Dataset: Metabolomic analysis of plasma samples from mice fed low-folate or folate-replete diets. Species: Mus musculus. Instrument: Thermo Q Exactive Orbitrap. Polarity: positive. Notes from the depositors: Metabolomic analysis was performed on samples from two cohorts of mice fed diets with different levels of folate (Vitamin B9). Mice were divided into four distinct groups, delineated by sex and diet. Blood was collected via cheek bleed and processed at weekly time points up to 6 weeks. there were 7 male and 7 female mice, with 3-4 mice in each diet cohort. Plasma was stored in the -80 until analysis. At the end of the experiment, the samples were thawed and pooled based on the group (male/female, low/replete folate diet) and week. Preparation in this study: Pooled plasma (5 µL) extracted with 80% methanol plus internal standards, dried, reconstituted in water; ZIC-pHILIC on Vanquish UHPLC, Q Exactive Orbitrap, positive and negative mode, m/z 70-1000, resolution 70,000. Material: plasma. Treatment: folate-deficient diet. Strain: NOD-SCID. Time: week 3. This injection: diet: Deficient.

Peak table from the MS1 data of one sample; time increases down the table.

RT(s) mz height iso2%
165 183.113 1.5e5 -
165 271.166 9.2e4 -
167 131.070 1.5e5 -
167 176.071 1.2e5 -
167 89.729 1.2e5 -
167 770.567 1.2e5 -
167 229.199 1.1e5 -
167 226.068 1.1e5 -
167 109.076 1.1e5 -
167 228.123 9.5e4 -
167 219.174 9.5e4 -
167 366.210 9.3e4 -
167 197.092 8.1e4 -
168 212.084 4.3e5 -
168 90.177 1.6e5 -
168 127.039 1.6e5 -
168 181.097 1.5e5 -
168 123.117 1.5e5 -
168 298.096 1.4e5 -
168 163.075 1.3e5 -
168 875.787 1.3e5 -
168 137.096 1.1e5 -
168 202.197 1.1e5 -
168 87.623 9.4e4 -
168 92.008 9.1e4 -
169 158.045 2.2e5 -
169 171.102 1.6e5 -
169 227.139 1.4e5 -
169 212.081 1.4e5 -
169 245.095 1.3e5 -
169 352.215 1.3e5 -
169 92.732 1.0e5 -
170 203.178 2.7e5 -
170 175.087 1.6e5 -
170 864.575 1.5e5 -
170 151.075 1.5e5 -
170 173.137 1.2e5 -
170 141.066 1.1e5 -
170 186.076 1.1e5 -
170 136.076 1.1e5 -
170 731.605 9.3e4 -
170 161.096 9.2e4 -
171 96.044 4.0e5 -
171 243.134 1.7e5 -
171 124.076 1.6e5 -
171 139.112 1.2e5 -
171 139.087 1.0e5 -
171 829.553 9.1e4 -
171 184.170 7.5e4 -
173 102.091 5.5e5 -
173 217.107 4.9e5 -
173 230.149 3.1e5 -
173 152.071 2.0e5 -
173 84.620 1.7e5 -
173 246.187 1.6e5 -
173 786.657 1.3e5 -
173 226.107 1.3e5 -
173 197.129 1.0e5 -
173 420.332 7.8e4 -
174 202.172 6.9e5 -
174 149.081 3.7e5 -
174 85.065 2.7e5 -
174 318.165 1.9e5 -
174 208.154 1.9e5 -
174 92.732 9.5e4 -
174 249.185 9.1e4 -
174 83.049 8.3e4 -
174 258.170 7.2e4 -
175 243.149 9.5e4 -
175 371.101 9.0e4 -
175 193.107 8.9e4 -
175 79.021 8.5e4 -
175 257.165 7.7e4 -
176 103.087 4.3e5 -
176 202.257 2.3e5 -
176 89.071 2.1e5 -
176 204.069 1.4e5 -
176 430.379 1.4e5 -
176 842.401 1.3e5 -
176 128.082 1.2e5 -
176 87.044 1.1e5 -
176 244.227 8.2e4 -
177 212.087 3.7e5 -
177 206.175 3.3e5 -
177 212.177 1.7e5 -
177 123.092 1.6e5 -
177 227.103 8.8e4 -
179 314.180 4.1e5 -
179 159.113 4.1e5 -
179 173.081 2.6e5 -
179 103.075 1.2e5 -
179 175.097 1.2e5 -
179 136.034 1.1e5 -
179 256.263 1.0e5 -
179 186.149 9.9e4 -
179 212.128 9.5e4 -
179 380.173 9.2e4 -
179 213.160 7.6e4 -
180 211.108 3.1e5 -
180 134.037 2.6e5 -
180 90.066 2.4e5 -
180 251.102 2.1e5 -
180 103.039 1.9e5 -
180 836.411 1.7e5 -
180 242.150 1.7e5 -
180 80.049 1.5e5 -
180 192.069 1.4e5 -
180 228.123 1.1e5 -
180 394.189 8.1e4 -
181 127.050 4.0e5 -
181 235.118 3.6e5 -
181 157.170 3.2e5 -
181 297.154 2.6e5 -
181 212.108 2.5e5 -
181 105.033 2.0e5 -
181 382.244 1.7e5 -
181 114.055 1.5e5 -
181 843.069 1.4e5 -
181 92.008 1.2e5 -
181 196.144 8.8e4 -
182 144.066 2.9e5 -
182 124.052 2.4e5 -
182 273.155 1.8e5 -
182 91.971 1.0e5 -
182 264.123 1.0e5 -
182 265.118 9.3e4 -
183 253.128 5.3e5 -
183 215.103 4.4e5 -
183 247.173 3.1e5 -
183 177.066 3.0e5 -
183 180.066 2.8e5 -
183 201.087 1.7e5 -
183 84.620 1.3e5 -
183 90.177 1.2e5 -
183 225.123 1.2e5 -
183 180.102 9.9e4 -
183 181.061 7.4e4 -
183 351.179 7.2e4 -
185 190.050 5.8e5 -
185 173.117 1.4e5 -
185 125.060 1.3e5 -
185 175.048 1.2e5 -
185 220.108 1.2e5 -
185 380.194 9.8e4 -
186 86.060 5.6e5 -
186 190.107 2.6e5 -
186 231.124 2.5e5 -
186 152.034 2.4e5 -
186 97.040 2.1e5 -
186 155.082 2.1e5 -
186 200.083 2.1e5 -
186 155.070 1.6e5 -
186 450.116 1.2e5 -
186 841.067 1.1e5 -
186 127.075 9.0e4 -
186 149.096 8.8e4 -
186 137.071 8.6e4 -
186 225.110 8.3e4 -
186 182.081 8.3e4 -
187 369.351 5.5e5 -
187 188.128 3.6e5 -
187 150.058 3.0e5 -
187 112.076 1.5e5 -
187 829.753 1.4e5 -
187 248.111 1.3e5 -
187 152.107 1.1e5 -
187 122.060 1.1e5 -
187 764.520 8.3e4 -
188 270.315 6.3e5 -
188 142.123 4.1e5 -
188 202.119 3.3e5 -
188 207.053 1.5e5 -
188 205.097 1.0e5 -
188 189.087 8.6e4 -
188 140.034 7.9e4 -
188 127.112 7.4e4 -
189 201.102 2.3e5 -
189 212.014 1.8e5 -
189 415.218 1.7e5 -
189 159.092 1.4e5 -
189 84.620 1.3e5 -
189 212.069 1.1e5 -
189 245.113 9.9e4 -
189 223.108 9.8e4 -
189 98.060 9.6e4 -
189 212.112 9.0e4 -
189 888.570 8.8e4 -
189 220.137 8.7e4 -
189 177.055 8.1e4 -
190 192.087 3.1e5 -
190 188.071 2.2e5 -
190 240.134 2.0e5 -
190 171.121 1.4e5 -
190 223.118 1.4e5 -
190 227.091 1.3e5 -
190 161.092 1.2e5 -
190 441.224 1.2e5 -
190 840.732 1.0e5 -
190 443.261 9.9e4 -
190 171.065 9.6e4 -
190 151.112 8.6e4 -
190 420.332 7.9e4 -
190 299.171 7.6e4 -
192 416.238 2.4e5 -
192 138.055 1.7e5 -
192 316.205 1.6e5 -
192 131.082 1.3e5 -
192 229.097 1.2e5 -
192 210.899 9.6e4 -
192 216.123 9.1e4 -
193 239.175 3.8e5 -
193 124.112 2.9e5 -
193 621.313 1.8e5 -
193 322.847 1.6e5 -
193 153.102 1.3e5 -
193 141.102 1.3e5 -
193 179.104 1.1e5 -
193 336.193 9.8e4 -
193 400.209 9.4e4 -
193 182.129 8.4e4 -
193 142.097 7.7e4 -
193 203.110 7.5e4 -
193 792.588 7.3e4 -
194 104.071 7.3e5 -
194 188.092 2.2e5 -
194 621.062 1.4e5 -
194 91.971 8.9e4 -
194 401.247 8.8e4 -
194 136.087 8.7e4 -
194 838.558 7.9e4 -
195 228.232 2.1e5 -
195 272.150 1.6e5 -
195 192.123 1.3e5 -
195 197.092 8.9e4 -
195 288.174 8.8e4 -
195 181.074 8.5e4 -
195 280.142 8.3e4 -
196 245.149 5.8e5 -
196 121.966 3.9e5 -
196 324.845 2.4e5 -
196 244.154 1.9e5 -
196 200.128 8.3e4 -
196 212.897 8.0e4 -
196 261.121 7.6e4 -
198 154.086 5.1e5 -
198 143.082 2.0e5 -
198 326.844 1.3e5 -
198 203.139 1.1e5 -
198 192.888 1.0e5 -
198 166.123 8.5e4 -
198 194.886 7.9e4 -
199 184.170 1.2e5 -
199 135.080 1.2e5 -
199 211.169 1.1e5 -
199 214.144 7.6e4 -
200 287.171 6.8e5 -
200 125.096 1.8e5 -
200 189.148 1.2e5 -
200 259.140 1.1e5 -
200 249.185 1.0e5 -
201 457.277 3.3e5 -
201 259.129 2.7e5 -
201 229.118 2.5e5 -
201 272.185 1.5e5 -
201 244.118 1.2e5 -
201 359.192 9.8e4 -
202 260.160 1.8e5 -
202 242.223 1.6e5 -
202 84.620 1.0e5 -
204 270.155 2.0e5 -
204 126.055 2.0e5 -
204 87.063 1.0e5 -
204 731.604 8.3e4 -
204 131.070 7.6e4 -
205 279.134 1.6e5 -
205 99.055 1.3e5 -
205 114.066 8.4e4 -
205 92.045 7.9e4 -
205 251.000 7.8e4 -
206 173.092 3.5e5 -
206 387.243 1.9e5 -
206 233.150 1.4e5 -
206 149.071 1.4e5 -
206 786.657 1.2e5 -
206 89.071 8.9e4 -
206 327.202 8.3e4 -
206 349.713 7.7e4 -
206 282.191 7.5e4 -
206 145.061 7.4e4 -
207 168.060 3.7e5 -
207 201.123 2.9e5 -
207 288.155 2.8e5 -
207 114.128 1.9e5 -
207 315.203 1.5e5 -
207 72.044 1.5e5 -
207 211.144 1.3e5 -
207 452.737 1.2e5 -
207 204.123 1.1e5 -
207 263.103 9.9e4 -
207 117.066 9.6e4 -
207 238.116 8.5e4 -
207 254.150 8.4e4 -
207 89.729 8.0e4 -
208 160.133 5.1e5 -
208 87.055 9.9e4 -
208 273.144 8.1e4 -
208 195.138 7.7e4 -
208 214.118 7.2e4 -
210 156.063 2.0e5 -
210 177.055 8.1e4 -
210 107.070 7.7e4 -
211 233.092 3.0e5 -
211 127.039 2.6e5 -
211 228.134 1.7e5 -
211 212.081 1.4e5 -
211 253.118 1.2e5 -
212 189.123 3.8e5 -
212 288.693 3.6e5 -
212 167.082 2.4e5 -
212 130.065 2.4e5 -
212 212.014 1.7e5 -
212 408.222 9.7e4 -
212 182.085 8.7e4 -
212 420.332 7.8e4 -
213 154.061 7.2e5 -
213 210.080 3.3e5 -
213 286.103 3.2e5 -
213 112.050 2.4e5 -
213 195.077 1.5e5 -
213 690.617 9.1e4 -
213 216.123 8.3e4 -
213 308.085 7.5e4 -
214 85.076 6.5e5 -
214 98.071 4.4e5 -
214 165.066 3.0e5 -
214 213.160 9.9e4 -
214 165.102 7.9e4 -
214 113.035 7.3e4 -
216 297.159 8.7e4 -
216 280.162 8.4e4 -
216 141.004 7.9e4 -
216 380.173 7.7e4 -
217 172.097 4.8e5 -
217 128.953 1.3e5 -
217 138.066 1.2e5 -
217 366.210 1.1e5 -
217 84.620 1.0e5 -
217 119.086 7.3e4 -
218 271.079 1.2e5 -
218 229.199 8.4e4 -
219 242.284 1.6e5 -
219 377.145 1.5e5 -
219 289.195 9.6e4 -
220 85.076 4.6e5 -
220 90.177 8.2e4 -
222 120.044 1.5e5 -
222 82.065 1.1e5 -
222 359.228 1.0e5 -
222 219.174 1.0e5 -
222 84.620 9.6e4 -
222 143.154 9.2e4 -
222 256.263 8.1e4 -
222 689.557 7.6e4 -
223 271.176 2.2e5 -
223 167.082 2.1e5 -
223 113.071 2.0e5 -
223 90.066 1.6e5 -
223 93.045 1.2e5 -
223 152.034 1.1e5 -
223 85.028 9.2e4 -
223 877.802 9.1e4 -
223 898.783 8.0e4 -
223 125.023 8.0e4 -
223 227.139 7.4e4 -
224 398.239 2.6e5 -
224 151.116 1.7e5 -
224 183.102 1.6e5 -
224 157.097 1.5e5 -
224 153.055 1.2e5 -
224 169.086 9.6e4 -
224 228.123 9.1e4 -
224 83.049 8.5e4 -
224 168.113 8.4e4 -
224 150.121 7.6e4 -
224 186.113 7.4e4 -
225 118.123 2.7e5 -
225 151.061 2.4e5 -
225 240.102 1.5e5 -
225 125.082 1.5e5 -
225 136.087 1.3e5 -
225 163.097 1.1e5 -
225 115.087 9.8e4 -
226 168.138 2.7e5 -
226 246.145 1.6e5 -
226 231.098 1.5e5 -
226 137.082 1.0e5 -
226 92.008 1.0e5 -
226 243.149 1.0e5 -
226 115.095 9.3e4 -
226 267.171 7.8e4 -
